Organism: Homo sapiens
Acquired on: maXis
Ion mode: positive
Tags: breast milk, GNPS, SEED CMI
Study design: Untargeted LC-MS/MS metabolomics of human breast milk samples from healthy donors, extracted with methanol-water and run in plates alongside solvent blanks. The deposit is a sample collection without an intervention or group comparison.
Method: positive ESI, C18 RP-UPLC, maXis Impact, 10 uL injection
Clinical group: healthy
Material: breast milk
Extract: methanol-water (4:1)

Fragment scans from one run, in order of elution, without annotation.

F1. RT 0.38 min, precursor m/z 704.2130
strong (>30%): 365.1048 362.0960
medium (5-30%): 366.1086 353.0904 325.1133 163.0588

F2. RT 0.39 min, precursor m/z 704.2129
strong (>30%): 365.1048 362.0960
medium (5-30%): 366.1082 353.0908 325.1128 163.0589
weak (<5%): 272.0631 145.0487

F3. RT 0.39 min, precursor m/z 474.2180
strong (>30%): 132.1003 86.0964
medium (5-30%): 221.0181 163.0612 145.0490 134.0450 133.1054 85.0295
weak (<5%): 304.9828 190.0228 136.0593 134.1054 87.0982

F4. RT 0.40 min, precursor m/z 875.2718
strong (>30%): 362.0956
medium (5-30%): 533.6576 533.1538 363.0977
weak (<5%): 353.0898

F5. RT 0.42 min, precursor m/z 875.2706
strong (>30%): 362.0960
medium (5-30%): 533.6539 533.1540 363.0984

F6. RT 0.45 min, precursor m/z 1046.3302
strong (>30%): 533.1537 362.0954
medium (5-30%): 533.6566 365.1063 363.1002 325.1131

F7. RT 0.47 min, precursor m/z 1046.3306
strong (>30%): 533.1563 362.0955
medium (5-30%): 534.1567 533.6558 365.1053 363.0991
weak (<5%): 325.1174

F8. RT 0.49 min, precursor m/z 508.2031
strong (>30%): 166.0857 120.0800
medium (5-30%): 365.1081 149.0581 131.0469 121.0822
weak (<5%): 167.0894 85.0253

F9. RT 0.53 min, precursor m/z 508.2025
strong (>30%): 166.0845 120.0798
medium (5-30%): 365.2099 365.1041 337.0930 279.0420 167.0895 163.0602 121.0844
weak (<5%): 321.0457 264.0713 166.1189

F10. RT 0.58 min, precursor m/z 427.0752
strong (>30%): 279.0378 261.0267
medium (5-30%): 332.9962 321.0527 287.0674 281.0450 280.0475 272.0650 263.0588 262.0255 240.0170 237.0251 221.0367 219.0164 216.0040 213.0048 203.0192 201.0023 191.0363 189.0029 179.0275 170.9950 158.9950 152.9848 138.0536 134.9908
weak (<5%): 353.0996 322.0468 249.0388 185.0116 177.0108 124.9920 109.0232

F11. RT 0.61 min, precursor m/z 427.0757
strong (>30%): 279.0377 261.0288 201.0036
medium (5-30%): 362.1003 321.0483 297.0492 280.0417 272.0669 271.2192 257.1003 252.0211 251.0526 237.0256 225.0128 219.0146 207.0167 204.0199 202.0115 200.0447 189.0044 186.0715 185.0092 183.0223 182.0296 179.0371 178.0365 170.9966 161.0129 152.9876 143.0001 98.9760
weak (<5%): 316.8949 312.0424 243.0150 213.0052 164.9803

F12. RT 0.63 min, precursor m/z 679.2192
strong (>30%): 365.1052
medium (5-30%): 366.1061 337.1068

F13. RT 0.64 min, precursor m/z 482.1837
strong (>30%): 140.0673
medium (5-30%): 382.0844 381.0778 365.1183 362.0944 338.1027 337.0999 322.0483 303.9537 290.0232 288.9923 287.0589 276.9987 261.0264 246.1349 240.9209 227.9740 220.9952 212.0479 211.0148 210.0161 203.0524 201.0115 187.0142 186.0760 179.0307 175.9766 173.9628 161.0274 141.0697 138.0519 114.0905
weak (<5%): 229.0265

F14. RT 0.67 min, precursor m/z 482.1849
strong (>30%): 140.0667
medium (5-30%): 365.1020 362.0974 307.0603 279.0346 276.9909 270.0270 264.0577 261.0252 247.0410 240.9974 233.0338 224.9940 200.9921 141.0719 127.0359
weak (<5%): 353.0924 321.0471 321.0074 243.0448 219.0203 198.9865 198.0129 186.9628

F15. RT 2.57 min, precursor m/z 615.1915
strong (>30%): 337.1037
medium (5-30%): 338.1070 301.0735
weak (<5%): 339.1069 140.0697

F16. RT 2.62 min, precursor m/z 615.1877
strong (>30%): 337.1057
medium (5-30%): 338.1062 301.0731
weak (<5%): 577.4751 473.9853 466.9240 347.0232 321.0681 303.0485 302.0751 294.0260 268.0278

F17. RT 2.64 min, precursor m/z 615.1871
strong (>30%): 337.1037
medium (5-30%): 595.1773 581.2825 523.5331 502.0828 484.9482 478.6646 472.5663 471.4802 447.1188 438.4571 437.8837 425.9135 418.8837 412.1216 389.0540 388.9086 386.1083 339.1217 338.1064 335.1716 317.9705 304.1260 301.0708 256.8902

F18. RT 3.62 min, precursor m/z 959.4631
strong (>30%): 286.1747
medium (5-30%): 912.4408 887.9214 887.6724 863.1597 859.4073 859.1606 858.9078 858.4000 830.4011 819.8781 739.3347 479.5729 287.1780 242.1557 211.1442 189.1171 183.1494 132.9862
weak (<5%): 888.6562 863.6514 845.1969 814.8076 771.3336 725.2073 656.8191 580.7820 572.9408 568.3499 451.8613 415.9644 409.3117 277.1266 183.1842

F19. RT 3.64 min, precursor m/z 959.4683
strong (>30%): 286.1764 211.1436
medium (5-30%): 940.4443 903.7379 858.8798 856.3555 854.6653 835.3702 830.3774 820.8590 808.0237 787.8629 741.7244 672.8214 665.2784 660.9227 535.1818 522.2360 508.7777 486.0880 477.1900 401.2652 385.2456 302.1783 287.1772 287.1293 242.1455 213.1618 212.1462 189.1245 184.1525 183.1477 176.0668 171.1073 157.1334

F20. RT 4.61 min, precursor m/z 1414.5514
strong (>30%): 1414.5502 453.2429 423.2960 310.2112 226.1169 213.1590 211.1442 183.1471
medium (5-30%): 1362.2814 1362.0153 1361.8596 1361.5153 1361.0150 1304.7109 1144.6455 1143.6508 974.6014 937.5227 894.0196 863.4631 862.4661 787.9404 787.4489 762.4530 682.3608 572.3432 552.3134 509.3052 410.2612 372.1526 355.1795 354.1774 311.2169 252.1065 227.1254 185.1619

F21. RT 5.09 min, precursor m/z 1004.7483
strong (>30%): 226.1181 211.1434 183.1483
medium (5-30%): 890.5322 889.5455 863.4738 862.4799 791.4388 744.4042 716.3606 713.3840 688.3536 615.3508 572.3254 507.2263 487.2722 453.2376 439.3038 420.2288 411.2423 365.2166 356.1900 340.1609 323.1800 299.2077 298.1701 280.1645 269.1700 261.1210 245.1284 241.0960 233.1239 218.1356 198.1256 129.1028 84.0435

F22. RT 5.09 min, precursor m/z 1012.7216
strong (>30%): 226.1177
medium (5-30%): 975.5486 917.5286 818.5222 624.3737 598.3019 566.3269 500.2729 480.3120 476.7823 441.2338 436.2601 422.2344 408.2735 354.1755 342.1818 340.1594 339.1994 323.1687 318.1463 305.1567 268.1652 268.1277 245.1321 239.1119 233.1251 229.1239 227.1233 226.1585 212.1363 211.1415 197.1272 183.1495 181.0935 180.1106 169.1352

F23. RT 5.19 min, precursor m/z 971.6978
strong (>30%): 624.3708 226.1171 211.1421 183.1504
medium (5-30%): 946.5395 721.4200 697.3694 625.3743 606.3557 605.3232 598.2999 596.3790 511.2890 509.3113 507.2208 470.2485 464.2250 436.2553 355.1801 354.1836 342.1859 323.1712 309.1528 298.1750 282.1760 280.1609 245.1278 243.1364 231.1134 227.1199 212.1401 203.1206 198.1232 197.1269 169.1317 155.1165

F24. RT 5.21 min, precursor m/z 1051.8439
strong (>30%): 624.3684 598.2959 226.1169 211.1446 203.1190 183.1489
medium (5-30%): 946.5320 906.4927 905.4973 887.4777 836.5326 698.3688 697.3696 604.3325 512.2903 511.2946 507.2238 453.2461 436.2549 426.2310 422.2461 354.1766 339.1992 327.1669 323.1687 310.2128 257.1227 227.1215 226.1542 198.1232 197.1304 169.1300 155.1168 115.0823 110.0713 101.0686

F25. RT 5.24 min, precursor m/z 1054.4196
strong (>30%): 436.2566 226.1174 203.1193 183.1485
medium (5-30%): 862.4714 784.4435 697.3677 624.3708 598.2974 552.3129 511.2879 509.3097 470.2442 453.2426 440.2461 438.3105 425.2509 354.1762 339.2037 327.1649 323.1691 310.2129 309.1513 260.1048 245.1251 231.1133 211.1428 205.1149 201.1223 198.1219 197.1281 169.1292 159.0925 155.1162 129.1020 84.0438

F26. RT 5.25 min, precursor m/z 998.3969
strong (>30%): 624.3674 436.2512 354.1778 286.1419 268.1284 226.1190 211.1447 183.1481
medium (5-30%): 862.4778 697.3690 598.3032 565.3101 507.2258 483.2850 474.2585 470.2477 426.2365 422.2442 399.2215 381.2187 371.2295 339.1956 327.1650 323.1702 309.1587 298.1701 282.1845 280.1659 226.1584 212.1373 205.1193 198.1248 185.0909 169.1346 157.0952 101.0726

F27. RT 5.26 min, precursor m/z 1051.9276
strong (>30%): 436.2560 354.1776 323.1708 226.1170 211.1420 203.1205 198.1234 197.1254 183.1472 155.1166
medium (5-30%): 947.5545 836.5227 697.3710 624.3717 598.3177 525.3387 511.2916 493.2742 470.2390 453.2425 448.2318 419.2291 355.1730 339.2016 338.1850 325.1878 286.1782 260.1069 257.1219 240.0982 231.1139 212.1428 169.1323 115.0857 110.0696 84.0431

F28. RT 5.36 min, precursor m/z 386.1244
strong (>30%): 386.1284 230.1157 229.1073
medium (5-30%): 323.0555 320.1486 316.8596 311.1501 305.1382 293.1555 293.0799 282.0167 277.8642 272.1630 268.0135 257.9502 254.8494 239.9093 231.1215 229.9233 229.0354 206.0621 205.0214 203.9754 202.0977 191.1041 185.0022 168.0134 167.0288 163.1040 156.0122 151.1174 151.0661 151.0455 118.9893 111.0357 108.0449

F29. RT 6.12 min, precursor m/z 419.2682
strong (>30%): 265.1315 247.1208
medium (5-30%): 283.1443 266.1337 248.1230 229.1113 211.1005
weak (<5%): 419.2693

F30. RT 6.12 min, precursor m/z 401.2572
strong (>30%): 265.1309 247.1205
medium (5-30%): 283.1441 266.1348 229.1115 211.1009
